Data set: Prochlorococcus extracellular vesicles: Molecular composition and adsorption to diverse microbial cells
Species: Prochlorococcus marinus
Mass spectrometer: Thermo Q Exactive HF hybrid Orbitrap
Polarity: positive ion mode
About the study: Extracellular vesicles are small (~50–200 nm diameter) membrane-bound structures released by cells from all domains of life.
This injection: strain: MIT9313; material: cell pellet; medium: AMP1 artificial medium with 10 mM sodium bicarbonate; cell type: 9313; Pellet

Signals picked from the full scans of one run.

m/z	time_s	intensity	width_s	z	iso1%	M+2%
198.185	1429	7.8e4	66	-	-	-
173.082	1429	7.6e4	98	-	-	-
87.056	1430	7.2e5	118	-	-	-
129.066	1430	2.0e5	109	-	-	-
130.061	1430	1.6e5	105	-	-	-
220.990	1430	1.6e5	92	-	-	-
99.069	1430	6.7e4	98	-	-	-
100.113	1431	7.4e5	111	1	9	-
111.092	1431	3.8e5	49	-	-	-
165.077	1431	9.5e4	22	-	-	-
151.098	1432	2.7e5	116	-	-	-
101.035	1432	1.2e5	103	-	-	-
261.946	1433	1.2e5	91	-	-	-
202.109	1433	1.2e5	104	-	-	-
219.956	1433	6.7e4	42	-	-	-
302.925	1434	2.2e5	70	-	-	-
154.061	1434	8.4e4	98	-	-	-
136.062	1435	6.9e5	109	-	-	-
171.149	1435	3.9e5	115	-	-	-
135.067	1435	1.6e5	105	-	-	-
115.059	1435	7.7e4	98	-	-	-
138.066	1436	3.9e5	120	-	-	-
85.051	1436	9.1e4	95	-	-	-
184.108	1436	7.5e4	99	-	-	-
133.076	1437	2.0e5	118	-	-	-
110.060	1437	1.1e5	102	-	-	-
195.088	1437	7.8e4	98	-	-	-
226.180	1437	6.6e4	94	-	-	-
87.092	1438	3.7e5	5	-	-	-
128.118	1438	3.6e5	8	-	-	-
153.077	1438	2.2e5	110	-	-	-
108.056	1438	2.1e5	117	-	-	-
168.077	1438	1.3e5	106	-	-	-
130.098	1438	1.3e5	88	-	-	-
137.071	1438	1.1e5	103	-	-	-
102.075	1438	8.4e4	98	-	-	-
163.098	1438	2.5e5	120	-	-	-
221.987	1438	1.7e5	91	-	-	-
182.092	1438	9.7e4	99	-	-	-
139.061	1438	9.3e4	101	-	-	-
110.009	1438	7.6e4	90	-	-	-
260.912	1438	7.5e4	25	-	-	-
219.989	1439	5.9e5	92	-	-	-
303.926	1439	8.8e4	55	-	-	-
166.046	1440	1.3e5	98	-	-	-
304.922	1440	1.1e5	43	-	-	-
244.935	1441	1.4e5	57	-	-	-
189.062	1441	1.3e5	91	-	-	-
239.965	1441	8.0e4	72	-	-	-
223.116	1442	3.2e5	113	-	-	-
99.075	1442	2.5e5	117	-	-	-
238.951	1442	1.4e5	80	-	-	-
152.039	1442	1.1e5	88	-	-	-
86.072	1443	2.4e5	114	-	-	-
111.056	1445	5.9e5	118	-	-	-
127.062	1446	1.8e5	105	-	-	-
210.072	1446	1.3e5	87	-	-	-
190.108	1446	6.8e4	97	-	-	-
196.017	1447	1.1e5	76	-	-	-
209.026	1448	8.2e4	62	-	-	-
104.071	1449	4.6e5	102	-	-	-
144.982	1449	2.6e5	109	-	-	-
223.021	1449	2.1e5	89	-	-	-
148.097	1449	9.3e4	100	-	-	-
130.159	1449	8.7e4	100	-	-	-
98.080	1449	7.6e4	99	-	-	-
236.953	1451	3.4e5	79	-	-	-
141.066	1451	1.7e5	114	-	-	-
183.078	1451	1.4e5	96	-	-	-
237.954	1451	1.3e5	78	-	-	-
207.992	1451	6.9e4	83	-	-	-
119.090	1453	3.4e5	109	-	-	-
213.098	1453	7.8e4	98	-	-	-
179.997	1454	9.4e4	87	-	-	-
523.895	1454	8.3e4	59	-	-	-
304.176	1454	8.2e4	98	-	-	-
194.059	1455	3.2e5	95	-	-	-
154.990	1455	1.9e5	95	-	-	-
100.040	1455	8.4e4	100	-	-	-
228.069	1455	7.7e4	97	-	-	-
267.976	1456	1.5e5	84	-	-	-
111.075	1456	9.6e4	101	-	-	-
319.937	1456	8.7e4	79	-	-	-
270.279	1456	2.3e5	93	-	-	-
143.011	1457	1.2e5	89	-	-	-
142.052	1459	3.6e5	95	-	-	-
184.075	1460	1.9e5	94	-	-	-
85.040	1460	1.2e5	103	-	-	-
203.007	1462	9.2e4	82	-	-	-
289.958	1462	8.6e4	93	-	-	-
221.023	1463	7.4e5	91	1	24	-
303.959	1463	1.4e5	78	-	-	-
181.048	1464	2.0e5	94	-	-	-
126.041	1464	9.4e4	82	-	-	-
140.004	1467	9.0e4	73	-	-	-
84.012	1467	7.1e4	92	-	-	-
128.118	1470	1.7e5	8	-	-	-
140.067	1470	1.4e5	94	-	-	-
163.123	1471	7.9e4	98	-	-	-
87.067	1472	6.9e4	93	-	-	-
142.111	1473	2.0e5	109	-	-	-
237.001	1473	1.8e5	82	-	-	-
180.160	1473	8.7e4	100	-	-	-
225.984	1473	6.6e4	86	-	-	-
193.057	1475	1.8e5	95	-	-	-
84.056	1476	2.4e5	122	-	-	-
102.092	1476	7.5e4	98	-	-	-
150.051	1477	1.7e5	90	-	-	-
146.980	1477	1.2e5	102	-	-	-
150.077	1477	8.4e4	99	-	-	-
91.055	1477	7.0e4	98	-	-	-
165.051	1478	5.0e5	94	-	-	-
166.071	1478	4.0e5	92	-	-	-
208.039	1478	3.1e5	92	-	-	-
193.063	1478	2.0e5	91	-	-	-
198.009	1478	1.8e5	70	-	-	-
528.354	1478	8.3e4	94	-	-	-
179.054	1479	5.8e5	95	-	-	-
206.077	1479	2.3e5	93	-	-	-
227.018	1479	1.9e5	72	-	-	-
338.342	1479	1.7e5	64	-	-	-
318.112	1479	1.3e5	83	-	-	-
276.196	1479	1.1e5	98	-	-	-
126.078	1479	9.6e4	102	-	-	-
169.046	1480	2.0e5	94	-	-	-
226.021	1480	1.8e5	74	-	-	-
243.207	1480	1.2e5	99	-	-	-
242.020	1480	8.5e4	42	-	-	-
142.061	1481	5.2e5	105	-	-	-
137.082	1482	5.8e5	114	-	-	-
148.087	1482	1.7e5	108	-	-	-
161.082	1482	1.1e5	101	-	-	-
536.166	1482	1.1e5	103	-	-	-
149.023	1482	9.5e4	100	-	-	-
140.021	1483	2.2e5	93	-	-	-
112.076	1483	8.6e4	98	-	-	-
167.013	1484	4.0e5	95	-	-	-
195.121	1484	1.1e5	102	-	-	-
233.980	1484	9.3e4	60	-	-	-
178.123	1485	5.0e5	117	-	-	-
152.036	1485	3.0e5	97	1	12	-
199.006	1485	2.1e5	78	-	-	-
129.077	1485	2.0e5	106	-	-	-
167.048	1485	9.0e4	90	-	-	-
167.093	1486	1.7e5	109	-	-	-
200.042	1487	4.6e5	74	-	-	-
195.974	1487	1.7e5	91	-	-	-
270.011	1487	1.1e5	68	-	-	-
328.978	1487	9.6e4	74	-	-	-
255.963	1487	9.0e4	53	-	-	-
181.052	1487	8.2e4	87	-	-	-
202.040	1487	7.0e4	54	-	-	-
352.980	1487	6.9e4	61	-	-	-
228.196	1487	6.9e4	96	-	-	-
225.021	1488	6.7e5	80	-	-	-
231.983	1488	3.4e5	61	-	-	-
223.987	1488	1.9e5	90	-	-	-
222.058	1488	1.1e5	76	-	-	-
437.997	1488	1.1e5	50	-	-	-
271.008	1488	1.0e5	66	-	-	-
179.126	1488	6.9e4	98	-	-	-
139.123	1488	6.6e4	50	-	-	-
313.000	1489	7.5e5	76	1	28	30
237.987	1489	7.2e5	71	-	-	-
239.021	1489	6.9e5	61	-	-	-
253.965	1489	2.7e5	62	-	-	-
138.027	1489	1.4e5	93	-	-	-
142.054	1489	1.1e5	95	-	-	-
284.988	1489	1.0e5	66	-	-	-
116.071	1489	1.0e5	99	-	-	-
184.029	1489	8.9e4	71	-	-	-
195.032	1489	7.9e4	89	-	-	-
295.978	1489	6.8e4	49	-	-	-
498.951	1489	6.8e4	49	-	-	-
153.033	1490	3.4e5	96	-	-	-
239.985	1490	3.1e5	69	1	28	-
250.988	1490	1.8e5	97	-	-	-
100.051	1491	4.9e5	116	-	-	-
167.068	1491	3.7e5	95	-	-	-
240.998	1491	1.3e5	67	-	-	-
239.139	1491	8.6e4	94	-	-	-
181.170	1491	8.2e4	99	-	-	-
88.051	1492	2.0e5	107	-	-	-
157.028	1492	1.6e5	89	-	-	-
212.986	1492	1.1e5	74	-	-	-
124.038	1492	9.2e4	95	-	-	-
114.103	1493	6.6e4	94	-	-	-
82.014	1494	4.2e5	96	-	-	-
94.547	1495	1.2e5	18	-	-	-
232.984	1495	9.5e4	57	-	-	-
394.007	1495	8.3e4	53	-	-	-
184.037	1495	7.5e4	87	-	-	-
88.076	1496	6.0e5	117	-	-	-
90.056	1497	8.9e4	100	-	-	-
